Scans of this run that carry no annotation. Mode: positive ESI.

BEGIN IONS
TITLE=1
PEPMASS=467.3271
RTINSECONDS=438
465.2980 82
465.2634 44
318.2531 229
317.2484 999
295.1694 42
194.1313 74
151.0794 47
END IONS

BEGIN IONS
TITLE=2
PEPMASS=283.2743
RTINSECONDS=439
281.2514 360
247.2473 182
177.1681 205
163.1527 378
153.1326 275
149.1375 787
139.1166 410
135.1223 999
125.1021 219
121.1061 895
111.1224 281
111.0853 381
109.1074 554
107.0907 819
97.1063 657
97.0707 493
95.0912 895
93.0753 867
83.0915 764
81.0764 519
79.0605 296
69.0759 479
END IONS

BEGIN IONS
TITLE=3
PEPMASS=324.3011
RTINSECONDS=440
307.2680 510
306.2825 999
263.2405 161
186.2285 185
163.1519 166
161.1367 188
149.1382 146
147.1213 293
135.1233 230
133.1072 276
123.1222 230
121.1065 305
119.0917 305
109.1066 525
107.0912 277
105.0747 150
95.0907 991
93.0759 350
91.0609 176
81.0760 820
79.0609 242
67.0608 217
END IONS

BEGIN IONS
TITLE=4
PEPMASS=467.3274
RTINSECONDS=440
465.2998 157
465.2383 53
381.2456 46
319.2562 67
318.2518 182
317.2480 999
194.1341 69
151.0798 59
149.0999 42
END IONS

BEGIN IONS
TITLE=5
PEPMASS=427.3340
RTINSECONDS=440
357.2364 120
339.2248 170
325.3329 154
324.3298 538
321.2146 49
206.1283 49
205.1256 152
191.1108 292
177.0951 73
165.0951 102
152.0842 109
151.0798 999
123.0841 41
109.1060 44
END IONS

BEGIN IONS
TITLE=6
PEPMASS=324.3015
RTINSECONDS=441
307.2686 205
306.2827 689
263.2406 126
186.2259 711
161.1381 107
147.1219 131
135.1213 132
133.1068 205
121.1062 166
119.0902 204
109.1067 526
107.0912 171
105.0750 125
95.0914 999
93.0761 262
91.0600 205
83.0920 142
81.0761 616
79.0609 197
69.0764 102
67.0606 183
62.0674 193
END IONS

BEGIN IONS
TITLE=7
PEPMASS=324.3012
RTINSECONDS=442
306.2839 125
187.2277 54
186.2262 999
184.2106 98
109.1065 107
95.0912 189
93.0750 54
81.0764 144
67.0614 67
END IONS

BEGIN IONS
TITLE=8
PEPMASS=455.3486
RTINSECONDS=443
453.2553 111
363.2924 101
350.3427 172
165.0977 112
151.0809 92
121.1058 105
115.0415 999
END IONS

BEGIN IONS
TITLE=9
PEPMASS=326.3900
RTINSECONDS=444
306.2855 48
187.2292 127
186.2262 999
184.2107 104
95.0909 81
81.0763 40
END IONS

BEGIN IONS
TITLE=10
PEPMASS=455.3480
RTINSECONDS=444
363.2883 371
350.3417 233
165.0968 281
133.1066 272
115.0421 999
END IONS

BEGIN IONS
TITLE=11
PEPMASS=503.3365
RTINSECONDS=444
501.3505 232
468.3119 519
467.8086 613
467.3115 999
175.1371 212
131.0754 342
122.0316 261
END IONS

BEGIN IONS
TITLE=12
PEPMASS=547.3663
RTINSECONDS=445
545.3832 355
541.3583 205
511.3352 259
491.3098 198
487.2815 266
433.2523 271
375.1969 309
313.2024 241
291.2253 233
261.1853 208
236.0785 451
184.0767 999
175.1376 431
157.1281 284
117.0960 659
115.0784 241
108.0910 279
104.1131 459
103.0441 198
END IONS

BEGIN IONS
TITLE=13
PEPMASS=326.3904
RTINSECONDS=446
306.2817 46
187.2305 75
186.2260 999
184.2106 118
95.0898 58
END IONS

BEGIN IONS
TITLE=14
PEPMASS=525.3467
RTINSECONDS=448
506.3633 60
496.8292 48
496.3304 48
389.2181 51
341.3104 45
184.0777 999
125.0032 50
117.0943 97
117.0576 54
104.1121 233
END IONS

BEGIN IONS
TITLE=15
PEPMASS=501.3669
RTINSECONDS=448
499.3784 999
499.3372 455
498.3662 218
467.8270 151
337.2769 128
117.0964 182
99.0854 134
END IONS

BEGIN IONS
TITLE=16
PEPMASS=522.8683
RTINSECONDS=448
521.3466 83
496.3341 86
447.2542 85
389.2151 70
341.3049 150
185.0808 97
184.0769 999
175.1380 91
104.1113 153
89.0657 72
86.1010 77
END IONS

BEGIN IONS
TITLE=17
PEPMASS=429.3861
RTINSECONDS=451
166.0980 112
165.0959 999
163.0814 47
END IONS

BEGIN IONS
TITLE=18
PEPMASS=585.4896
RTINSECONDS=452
583.8643 277
583.3577 331
567.4668 80
547.8469 96
547.3486 112
298.2485 82
297.2463 175
280.2352 226
279.2359 999
262.2279 87
261.2246 293
253.2188 99
235.2114 98
179.1467 93
177.1333 95
147.1223 112
135.1200 93
131.0748 152
123.1225 108
121.1068 99
109.1065 110
95.0911 149
END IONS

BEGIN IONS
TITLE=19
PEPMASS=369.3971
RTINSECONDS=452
326.3359 56
325.3308 227
324.3289 999
175.1526 59
105.0751 71
END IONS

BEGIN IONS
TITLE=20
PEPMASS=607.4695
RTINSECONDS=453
605.8730 120
605.3753 281
569.3663 117
338.2471 199
337.2375 430
306.0797 152
263.1616 91
177.1320 331
175.1381 115
166.0992 164
165.0964 999
131.0761 232
121.0715 100
89.0667 107
END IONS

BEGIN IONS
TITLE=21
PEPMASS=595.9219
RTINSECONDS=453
569.8826 240
569.3840 276
563.3730 313
562.8838 325
562.3801 465
462.2709 501
457.3293 267
403.3654 237
361.1856 364
175.1369 513
157.1254 298
151.0793 313
132.0778 285
131.0750 999
117.0969 364
103.0813 334
103.0455 267
END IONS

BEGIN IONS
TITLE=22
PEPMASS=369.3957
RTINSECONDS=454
325.3333 316
324.3285 999
133.1049 51
107.0909 56
END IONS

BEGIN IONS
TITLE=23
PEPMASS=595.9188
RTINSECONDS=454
593.3546 396
569.3720 243
562.3657 497
463.2795 307
462.2709 412
457.3352 278
339.2364 209
233.1770 362
176.1406 246
175.1375 973
157.1244 407
155.0440 201
131.0753 500
117.0965 999
103.0831 309
103.0448 365
99.0845 373
87.0516 291
81.0361 267
END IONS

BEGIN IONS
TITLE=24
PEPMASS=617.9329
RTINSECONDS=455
615.3997 318
614.4100 255
591.8873 193
591.3995 242
584.3834 202
579.3365 305
540.0108 726
477.9842 202
475.9904 193
455.9906 208
413.9826 186
313.2028 316
233.1790 262
175.1371 999
165.0907 204
157.1271 282
131.0750 249
117.0964 932
115.0804 309
108.0907 363
103.0444 267
87.0500 356
END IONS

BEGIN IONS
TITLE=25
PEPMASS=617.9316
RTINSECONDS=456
616.3342 225
614.4048 406
591.3933 225
558.0159 354
540.0074 999
477.9905 293
475.9891 233
463.2463 200
405.2116 182
395.2554 158
389.2603 160
347.1708 194
313.2059 340
233.1790 194
175.1378 441
157.1257 172
137.1107 184
117.0973 585
115.0818 237
103.0449 204
89.0662 178
87.0511 338
END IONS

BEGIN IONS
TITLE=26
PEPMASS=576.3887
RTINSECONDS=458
573.3480 265
549.3303 306
547.8644 256
547.3642 297
491.2806 553
434.2411 270
433.2404 873
389.2515 361
331.2125 470
313.2031 261
276.0696 573
244.0992 259
233.1777 261
175.1394 843
157.1262 344
133.0922 261
117.0954 861
108.0917 673
103.0450 999
87.0511 282
END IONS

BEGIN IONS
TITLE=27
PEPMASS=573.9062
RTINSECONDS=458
549.3223 336
547.8649 216
547.3630 177
491.2841 203
433.2346 211
429.2832 142
375.1963 261
331.2122 284
317.1597 213
276.0691 583
258.0585 132
233.1810 341
175.1365 563
161.0833 197
157.1304 163
133.0636 163
117.0964 999
103.0453 405
99.0859 239
87.0476 171
END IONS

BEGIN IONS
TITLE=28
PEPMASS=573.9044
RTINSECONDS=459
549.3311 799
548.3649 386
547.8660 404
547.3654 739
547.3182 353
433.2374 711
389.2561 400
375.1991 711
331.2120 511
276.0701 692
233.1791 548
175.1360 502
143.0796 390
131.0751 622
117.0960 999
103.0431 808
99.0870 395
END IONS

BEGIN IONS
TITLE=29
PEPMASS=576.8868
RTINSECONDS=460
549.3209 505
491.2776 767
433.2521 999
429.2819 702
317.1662 476
233.1800 452
175.1357 624
117.0981 553
103.0456 488
END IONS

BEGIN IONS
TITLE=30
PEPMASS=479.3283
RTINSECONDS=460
396.2631 434
395.2577 999
187.0415 459
165.0948 431
161.1372 313
END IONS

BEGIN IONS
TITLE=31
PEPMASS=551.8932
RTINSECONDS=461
525.3569 511
447.2623 559
176.1419 426
175.1342 444
117.0947 999
108.0908 422
99.0851 400
END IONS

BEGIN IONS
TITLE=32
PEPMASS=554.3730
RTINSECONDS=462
526.3583 516
525.8633 834
525.3557 521
505.3352 532
505.2971 999
447.2716 582
389.2135 933
313.2760 516
117.0979 681
117.0602 555
87.0475 472
END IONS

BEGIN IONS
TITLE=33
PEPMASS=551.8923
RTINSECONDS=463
525.3460 691
505.2992 383
447.2595 496
389.2228 421
313.1999 372
233.1825 304
117.0950 623
117.0590 999
END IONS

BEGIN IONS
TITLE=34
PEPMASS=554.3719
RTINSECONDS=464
525.8569 655
525.3594 841
447.2555 541
389.2125 721
313.1978 442
145.0904 590
131.0742 781
117.0946 999
END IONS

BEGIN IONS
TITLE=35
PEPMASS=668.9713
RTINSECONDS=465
665.8857 400
507.2852 460
449.2439 410
389.2516 524
233.1761 794
186.1271 390
175.1387 999
157.1065 435
131.0735 480
117.0936 584
115.0809 535
108.0902 615
87.0498 555
59.0591 385
END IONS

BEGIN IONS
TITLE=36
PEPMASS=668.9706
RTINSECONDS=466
665.4406 382
642.4311 184
635.4153 192
565.3237 275
449.2374 230
391.1939 177
348.2881 346
291.2214 182
233.1778 275
175.1355 999
158.0767 201
157.1306 201
157.1057 160
133.0902 177
117.0949 575
115.0807 298
108.0915 226
103.0437 228
99.0871 296
87.0484 245
END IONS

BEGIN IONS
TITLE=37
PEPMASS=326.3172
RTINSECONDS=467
310.2892 104
309.2818 533
308.2981 999
265.2572 92
247.2431 72
165.1694 83
135.1228 319
123.1232 88
121.1075 216
111.0871 93
109.1061 239
107.0912 189
99.0500 69
97.1056 189
95.0921 332
93.0763 200
91.0608 74
83.0919 337
81.0759 202
69.0761 136
67.0609 90
62.0663 158
END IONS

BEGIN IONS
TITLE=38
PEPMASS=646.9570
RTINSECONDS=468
643.4211 353
637.3716 267
620.9203 267
579.3318 243
521.2919 368
463.2613 237
405.2134 231
389.2563 237
347.1724 218
233.1780 391
186.1296 241
175.1354 804
157.1283 339
157.1089 332
131.0733 201
117.0973 999
115.0785 258
108.0932 332
103.0432 301
99.0869 243
87.0504 328
59.0564 258
END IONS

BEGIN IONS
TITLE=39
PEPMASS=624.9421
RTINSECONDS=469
623.0352 146
622.0296 999
540.0118 101
175.1369 87
117.0972 138
END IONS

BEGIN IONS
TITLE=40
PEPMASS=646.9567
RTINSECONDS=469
643.9398 350
643.4318 367
637.3798 434
620.4166 413
579.3361 315
472.3871 304
471.3835 706
463.2567 255
405.2098 331
389.2563 217
347.1689 250
233.1768 329
175.1388 879
165.0920 266
157.1232 274
157.1083 223
117.0962 999
103.0463 440
87.0511 233
END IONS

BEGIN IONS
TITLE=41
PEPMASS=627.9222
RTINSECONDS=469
598.4017 359
593.3470 587
546.4114 274
545.3940 248
535.3094 625
478.2738 230
477.2717 556
447.2983 361
419.2257 510
389.2502 361
361.1824 320
313.1994 400
303.1481 261
233.1800 343
175.1391 609
172.0954 254
147.0701 243
131.0756 218
117.0961 999
103.0438 494
99.0873 359
81.0379 202
END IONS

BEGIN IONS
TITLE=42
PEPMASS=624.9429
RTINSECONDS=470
623.0335 190
622.0297 999
558.0190 54
540.0051 94
117.0960 57
END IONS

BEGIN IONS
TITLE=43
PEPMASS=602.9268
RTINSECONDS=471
576.8896 191
576.3835 463
549.3270 373
492.2908 289
491.2827 307
447.2967 160
433.2433 514
429.2860 205
389.2531 201
375.2033 387
313.2076 327
234.1831 162
233.1810 536
175.1369 588
165.0960 740
157.1261 170
117.0955 999
115.0830 277
108.0916 169
103.0431 433
99.0860 179
81.0359 185
END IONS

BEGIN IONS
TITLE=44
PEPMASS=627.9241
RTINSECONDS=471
626.3943 289
598.4000 308
593.3522 473
535.3100 567
477.2715 721
429.2861 304
419.2276 653
361.1877 567
313.2031 473
233.1778 450
176.1426 293
175.1401 672
117.0947 999
115.0795 496
103.0452 353
99.0870 601
END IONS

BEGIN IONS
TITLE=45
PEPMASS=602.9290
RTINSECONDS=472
599.3899 309
576.8919 493
486.2574 313
433.2383 550
389.2501 333
175.1376 437
165.0952 730
161.0902 441
157.1090 377
133.0912 305
117.0928 999
108.0912 598
103.0443 353
END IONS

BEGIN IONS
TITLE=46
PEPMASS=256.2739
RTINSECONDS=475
116.1128 410
102.0980 702
88.0805 999
END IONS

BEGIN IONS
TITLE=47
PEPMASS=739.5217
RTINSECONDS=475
737.9911 429
737.4879 479
625.4517 53
624.4379 52
477.3711 193
461.3658 54
460.3642 254
459.3612 999
365.2847 55
364.2881 121
346.2766 171
264.1465 187
263.1441 856
261.1615 154
233.1692 225
175.1380 140
120.0851 407
117.0964 177
116.0751 499
115.0792 61
108.0926 83
86.1023 572
END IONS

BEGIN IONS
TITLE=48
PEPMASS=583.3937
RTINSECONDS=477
563.3679 493
554.8785 623
554.3724 947
505.3024 623
447.2557 999
389.2084 513
145.0913 753
121.1059 597
117.0958 701
87.0510 603
END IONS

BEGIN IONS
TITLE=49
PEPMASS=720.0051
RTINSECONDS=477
716.9695 214
716.4790 649
667.3902 262
609.3549 201
435.2144 268
389.2519 168
313.2027 199
308.2990 243
307.2791 212
306.2829 398
233.1789 402
215.1530 184
186.1271 199
184.0775 220
180.0987 159
175.1364 869
117.0944 999
115.0802 239
99.0871 306
87.0518 203
END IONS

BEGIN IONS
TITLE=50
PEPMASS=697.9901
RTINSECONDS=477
694.4618 349
681.3939 314
623.3629 248
565.3174 262
507.2813 262
313.2002 204
275.1156 217
233.1784 589
186.1281 225
175.1382 975
157.1253 299
133.0939 246
131.0760 238
117.0960 999
115.0807 227
108.0883 433
103.0438 225
END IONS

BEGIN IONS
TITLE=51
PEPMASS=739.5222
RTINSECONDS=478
737.9888 756
737.4841 999
505.3388 57
460.3659 43
459.3607 169
263.1414 83
233.1848 60
175.1382 80
157.1272 42
120.0855 102
117.0963 113
116.0742 125
108.0920 48
99.0858 66
86.1029 61
END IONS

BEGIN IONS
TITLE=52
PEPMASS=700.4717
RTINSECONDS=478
681.4037 251
671.9486 172
623.3661 152
565.3226 202
507.2850 162
449.2407 155
447.2902 175
391.1967 200
389.2551 226
333.1546 276
313.2114 161
233.1779 470
187.1035 172
175.1378 643
158.0802 176
133.0907 247
118.1001 186
117.0967 999
115.0825 226
108.0921 171
103.0433 183
87.0494 154
END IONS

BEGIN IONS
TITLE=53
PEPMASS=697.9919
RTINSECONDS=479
696.4611 151
694.9568 155
694.4637 395
681.4014 244
623.3549 209
565.3201 193
507.2798 137
449.2404 161
391.1972 212
389.2558 158
333.1562 145
255.1612 137
235.1264 155
233.1770 201
175.1379 480
158.0790 186
157.1248 262
117.0971 999
108.0906 249
103.0448 249
99.0853 198
87.0493 209
END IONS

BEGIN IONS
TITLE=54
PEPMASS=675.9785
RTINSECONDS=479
649.4326 160
637.3762 363
579.3300 238
521.2942 167
505.3394 134
463.2602 153
405.2123 170
233.1771 582
186.1298 377
175.1366 554
157.1085 290
137.1125 186
131.0764 146
117.0960 999
115.0820 367
108.0913 386
103.0439 290
99.0864 132
87.0499 162
59.0559 177
END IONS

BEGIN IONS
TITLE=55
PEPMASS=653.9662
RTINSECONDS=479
651.3917 191
650.4258 247
627.4255 358
603.4045 247
535.3152 191
505.3340 249
447.2880 194
419.2255 233
389.2506 198
331.2161 212
291.2232 203
285.1334 189
233.1778 623
186.1279 182
175.1372 791
157.1282 316
157.1103 187
131.0761 233
117.0970 999
108.0899 358
103.0443 284
99.0892 235
END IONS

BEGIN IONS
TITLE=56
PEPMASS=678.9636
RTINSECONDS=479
677.4066 422
649.4297 239
638.3886 355
637.3710 562
579.3348 528
521.2949 396
463.2460 290
447.2940 459
405.2172 430
389.2523 456
347.1680 203
331.2094 338
314.2015 253
233.1794 371
186.1309 280
175.1363 806
165.0875 198
163.1027 215
157.1245 647
117.0958 999
115.0823 316
87.0499 408
END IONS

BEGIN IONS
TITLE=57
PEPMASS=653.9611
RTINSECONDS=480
652.4020 236
651.3971 385
627.4230 247
593.3472 213
536.3117 154
535.3068 275
477.2646 343
419.2240 299
389.2505 243
361.1840 224
233.1770 215
205.1064 194
186.1284 163
176.1415 206
175.1378 841
157.1232 332
147.0718 282
117.0964 999
115.0801 446
103.0443 336
99.0846 177
87.0495 322
END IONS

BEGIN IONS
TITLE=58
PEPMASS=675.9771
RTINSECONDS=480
672.9488 182
672.4518 168
649.4304 218
637.3732 296
579.3321 395
463.2597 178
405.2039 185
389.2602 327
347.1651 159
313.2011 331
233.1751 239
191.1015 222
175.1350 523
163.1007 159
157.1259 329
157.1080 289
137.1117 244
133.0925 386
117.0960 999
108.0902 237
103.0428 476
99.0861 225
END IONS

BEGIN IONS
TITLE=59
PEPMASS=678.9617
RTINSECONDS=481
649.9436 346
649.4279 507
637.3580 207
579.3378 551
521.2993 188
505.3352 275
463.2506 434
447.2956 419
389.2486 378
347.1623 319
331.2139 346
233.1766 578
186.1288 456
175.1373 846
157.1098 356
131.0758 268
117.0963 999
115.0805 214
108.0912 185
103.0453 236
87.0495 280
END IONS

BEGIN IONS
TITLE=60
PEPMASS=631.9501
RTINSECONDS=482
607.3730 206
606.4136 189
605.9027 271
605.4047 238
549.3303 476
491.2845 368
433.2461 266
429.2885 228
389.2510 283
375.2003 263
313.2054 187
233.1810 604
175.1380 999
161.0856 271
157.1214 263
137.1102 201
133.0907 240
117.0959 797
115.0800 197
103.0454 391
99.0853 313
87.0496 399
END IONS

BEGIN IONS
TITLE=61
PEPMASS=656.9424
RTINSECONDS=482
651.3948 454
594.3629 212
593.3559 241
535.3159 330
477.2713 296
419.2254 294
389.2594 191
371.2419 385
331.2122 286
313.1999 379
255.1603 485
233.1772 216
175.1387 211
157.1290 388
157.1092 209
147.0713 228
118.1010 276
117.0964 999
103.0420 170
101.1006 164
99.0876 193
87.0526 176
END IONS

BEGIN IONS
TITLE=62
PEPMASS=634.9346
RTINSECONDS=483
633.3806 219
631.4510 193
607.3597 328
605.9188 165
605.4095 266
550.3235 126
549.3198 139
491.2817 171
447.2916 197
433.2440 263
389.2532 186
375.1989 252
331.2126 121
313.1989 275
233.1814 168
186.1280 196
175.1395 483
157.1098 323
117.0966 999
115.0822 116
103.0442 437
99.0858 165
END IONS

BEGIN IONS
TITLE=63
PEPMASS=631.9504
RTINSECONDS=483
628.4083 143
607.3687 297
605.4150 209
549.3204 370
491.2893 219
447.2849 149
433.2426 330
389.2542 201
375.2035 282
317.1609 171
313.2010 477
233.1805 255
186.1280 160
175.1373 587
157.1275 450
131.0734 189
117.0956 999
115.0790 193
108.0914 211
103.0448 360
87.0480 146
81.0764 146
END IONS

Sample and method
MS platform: impact
Preparation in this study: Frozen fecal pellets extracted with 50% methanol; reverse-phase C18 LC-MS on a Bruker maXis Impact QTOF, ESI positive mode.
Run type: pooled QC
Method: LC-MS C18 positive ESI, maXis Impact
